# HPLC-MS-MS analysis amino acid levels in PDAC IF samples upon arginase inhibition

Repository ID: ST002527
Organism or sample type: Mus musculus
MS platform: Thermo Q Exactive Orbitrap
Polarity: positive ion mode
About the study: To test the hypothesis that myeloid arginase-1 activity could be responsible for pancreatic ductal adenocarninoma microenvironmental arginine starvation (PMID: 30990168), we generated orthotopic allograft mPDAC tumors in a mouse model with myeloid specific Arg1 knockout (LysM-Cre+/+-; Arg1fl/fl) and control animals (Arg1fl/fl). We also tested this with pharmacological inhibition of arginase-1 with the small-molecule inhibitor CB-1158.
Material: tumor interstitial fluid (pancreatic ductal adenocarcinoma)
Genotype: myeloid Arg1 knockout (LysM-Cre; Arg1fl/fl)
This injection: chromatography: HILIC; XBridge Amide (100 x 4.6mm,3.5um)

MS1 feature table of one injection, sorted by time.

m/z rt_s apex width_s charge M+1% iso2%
285.2898 324 6.2e4 7 - - -
462.2978 324 5.7e4 6 - - -
283.1749 325 3.9e5 10 1 12 -
374.3261 325 2.5e5 7 - - -
422.3250 325 2.4e5 7 1 28 -
327.2011 325 1.1e5 10 - - -
241.1909 325 1.1e5 10 - - -
300.9459 325 8.6e4 55 - - -
371.3262 325 6.9e4 6 - - -
332.2439 325 6.1e4 9 - - -
236.1426 325 5.6e4 10 - - -
253.1756 325 5.2e4 13 - - -
436.2817 325 4.9e4 6 - - -
274.1915 325 4.2e4 7 - - -
246.7839 325 3.8e4 23 - - -
137.9482 325 3.7e4 26 - - -
188.8253 325 3.4e4 20 - - -
121.9696 325 3.4e4 67 - - -
385.2538 325 3.1e4 7 - - -
349.1828 327 5.9e5 12 1 15 -
393.2090 327 3.6e5 10 1 15 -
423.2743 327 2.3e5 10 2 52 -
437.2350 327 2.3e5 9 1 20 -
379.2482 327 2.1e5 9 2 31 -
212.1490 327 2.0e5 13 - - -
401.2612 327 2.0e5 10 2 45 -
445.2874 327 2.0e5 10 2 47 -
467.3004 327 1.7e5 10 1 16 -
481.2613 327 1.6e5 9 1 21 -
297.2017 327 1.3e5 10 - - -
386.3260 327 1.1e5 9 - - -
433.7393 327 1.0e5 7 - - -
411.7256 327 9.8e4 7 2 41 -
141.1021 327 9.4e4 29 - - -
389.7126 327 9.2e4 7 - - -
204.1053 327 8.6e4 10 - - -
288.2531 327 7.8e4 16 - - -
341.2277 327 7.5e4 12 - - -
488.2297 327 6.9e4 10 - - -
422.1905 327 5.0e4 12 - - -
444.2037 327 4.9e4 7 - - -
133.0859 327 4.3e4 29 - - -
357.1415 327 4.0e4 9 - - -
244.7868 327 3.9e4 18 - - -
371.2264 327 3.8e4 7 - - -
186.2215 327 3.6e4 13 - - -
216.0454 327 3.2e4 6 - - -
89.0708 327 2.8e4 32 - - -
123.0493 328 1.8e5 13 - - -
477.7652 328 8.9e4 10 2 46 -
455.7521 328 8.6e4 10 - - -
466.2167 328 7.4e4 7 - - -
178.0894 328 6.0e4 13 - - -
198.1675 328 4.0e4 17 - - -
262.7581 328 3.8e4 19 - - -
400.1772 328 3.2e4 6 - - -
87.0998 328 2.6e4 56 - - -
396.3101 330 3.5e5 12 1 27 -
453.1667 330 9.2e4 6 - - -
123.0703 330 5.7e4 9 - - -
185.1648 330 4.3e4 12 - - -
230.9163 330 3.4e4 25 - - -
83.0691 330 2.6e4 67 - - -
489.3138 331 1.7e5 12 2 49 -
410.2657 331 5.8e4 9 - - -
212.9384 331 5.1e4 12 - - -
196.9643 331 4.4e4 7 - - -
123.0639 331 4.3e4 15 - - -
206.1386 331 4.1e4 18 - - -
186.8281 331 4.0e4 32 - - -
172.8514 331 4.0e4 20 - - -
415.2812 331 2.9e4 10 - - -
110.0600 331 2.5e4 25 - - -
329.3156 333 3.2e5 10 1 14 -
394.2942 333 1.8e5 12 1 27 -
440.3088 333 1.4e5 10 1 23 -
119.0602 333 7.9e4 15 - - -
82.9448 333 7.9e4 9 - - -
262.0741 333 6.6e4 22 - - -
71.3058 333 4.4e4 13 - - -
164.0817 334 1.6e5 12 - - -
228.1726 334 5.4e4 13 - - -
201.1345 334 4.8e4 12 - - -
79.0414 334 4.6e4 20 - - -
471.3647 334 4.0e4 10 - - -
181.0367 334 3.5e4 20 - - -
209.1647 336 5.5e4 13 - - -
170.8541 336 4.7e4 20 - - -
143.1177 336 3.8e4 22 - - -
253.1325 336 3.5e4 19 - - -
408.2505 336 3.2e4 9 - - -
173.0783 337 6.4e5 13 1 8 -
151.0964 337 4.5e5 15 1 9 -
123.0514 337 3.4e5 10 - - -
168.1229 337 2.2e5 13 - - -
272.1852 337 9.0e4 13 - - -
208.1542 337 8.0e4 15 - - -
143.0814 337 7.0e4 19 - - -
324.2636 337 6.0e4 7 - - -
227.1658 337 5.5e4 13 - - -
175.1076 337 4.4e4 16 - - -
105.0658 337 3.6e4 158 - - -
177.0391 337 3.6e4 17 - - -
392.2775 337 3.6e4 9 - - -
198.0524 337 3.1e4 39 - - -
80.0369 337 3.0e4 31 - - -
330.3361 337 2.7e4 28 - - -
493.6490 337 2.7e4 7 - - -
466.3286 338 2.8e5 10 1 22 -
343.2948 338 1.6e5 12 1 21 -
176.9922 338 1.2e5 15 - - -
441.3311 338 7.7e4 13 1 32 -
245.1939 338 5.5e4 18 - - -
194.0658 338 3.5e4 26 - - -
465.2608 338 3.1e4 41 - - -
300.0300 338 3.0e4 19 - - -
192.9662 340 1.4e5 13 - - -
161.0183 340 4.3e4 16 - - -
185.1281 340 3.3e4 13 - - -
197.0895 340 3.0e4 12 - - -
231.1814 340 3.0e4 15 - - -
266.1725 341 1.2e5 15 - - -
282.1464 341 9.8e4 16 - - -
284.0561 341 4.8e4 22 - - -
490.3292 341 4.3e4 10 - - -
409.1967 341 2.8e4 28 - - -
244.1905 343 4.7e5 16 - - -
331.2045 343 4.5e5 15 1 16 -
464.3129 343 3.4e5 16 1 23 -
368.2789 343 3.4e5 13 1 22 -
302.2433 343 2.4e5 16 1 14 -
357.2854 343 1.9e5 16 1 16 -
226.1799 343 1.7e5 18 - - -
464.3363 343 1.6e5 16 1 29 -
335.2117 343 1.1e5 15 - - -
369.1602 343 6.0e4 16 - - -
303.2275 343 4.3e4 15 - - -
303.2386 343 4.0e4 16 - - -
470.3838 343 3.9e4 10 - - -
393.2649 343 2.6e4 12 - - -
353.1863 343 2.5e4 10 - - -
401.3115 344 5.5e5 18 - - -
381.2145 344 7.4e4 18 - - -
184.0729 344 6.4e4 25 - - -
100.0392 344 3.9e4 114 - - -
299.1000 344 3.6e4 16 - - -
390.2612 344 2.5e4 15 - - -
80.9479 347 2.5e5 9 - - -
402.3151 349 1.1e5 16 - - -
365.2404 349 3.9e4 15 - - -
468.3680 349 3.2e4 13 - - -
221.1696 349 2.5e4 21 - - -
298.0965 350 3.4e5 18 - - -
462.2974 350 1.1e5 17 1 29 -
445.3718 350 8.1e4 13 - - -
476.2540 350 7.2e4 18 - - -
111.0552 350 6.5e4 34 - - -
271.2742 350 5.3e4 16 - - -
445.2667 350 5.3e4 22 - - -
466.3516 350 3.8e4 16 - - -
452.3127 350 2.9e4 16 - - -
190.0895 350 2.6e4 15 - - -
460.2784 350 2.5e4 15 - - -
118.0661 352 7.0e4 29 - - -
83.0578 353 7.3e4 6 - - -
428.3734 353 5.6e4 10 - - -
304.2227 355 3.3e5 15 1 14 -
444.3680 355 2.7e5 15 - - -
426.3572 355 6.1e4 10 - - -
416.2672 355 5.2e4 12 - - -
366.2630 355 4.8e4 13 - - -
286.3102 355 4.2e4 15 - - -
98.0712 355 3.9e4 152 - - -
491.2259 355 3.5e4 9 - - -
479.3297 355 2.7e4 10 - - -
176.0917 355 2.6e4 26 - - -
400.3415 356 1.9e5 7 - - -
353.2318 356 1.7e5 16 1 28 -
284.1256 356 9.8e4 15 - - -
228.1593 356 9.4e4 16 - - -
131.0814 356 8.4e4 21 - - -
356.2790 356 5.1e4 20 - - -
424.3419 356 4.6e4 7 - - -
348.2738 356 3.7e4 28 - - -
274.2739 356 3.6e4 39 - - -
258.2793 356 3.3e4 7 - - -
442.3525 357 4.0e5 10 1 31 -
342.2634 357 3.3e5 10 1 10 -
302.2144 357 1.9e5 12 1 23 -
460.2933 357 1.7e5 10 2 55 -
124.0834 357 1.0e5 10 - - -
302.3049 357 7.8e4 16 - - -
230.2477 357 7.1e4 15 - - -
288.1600 357 6.7e4 10 - - -
279.6468 357 6.5e4 13 - - -
318.2997 357 4.8e4 38 - - -
274.2376 357 4.8e4 17 - - -
268.1518 357 2.8e4 12 - - -
240.0277 357 2.7e4 15 - - -
394.2888 357 2.5e4 17 - - -
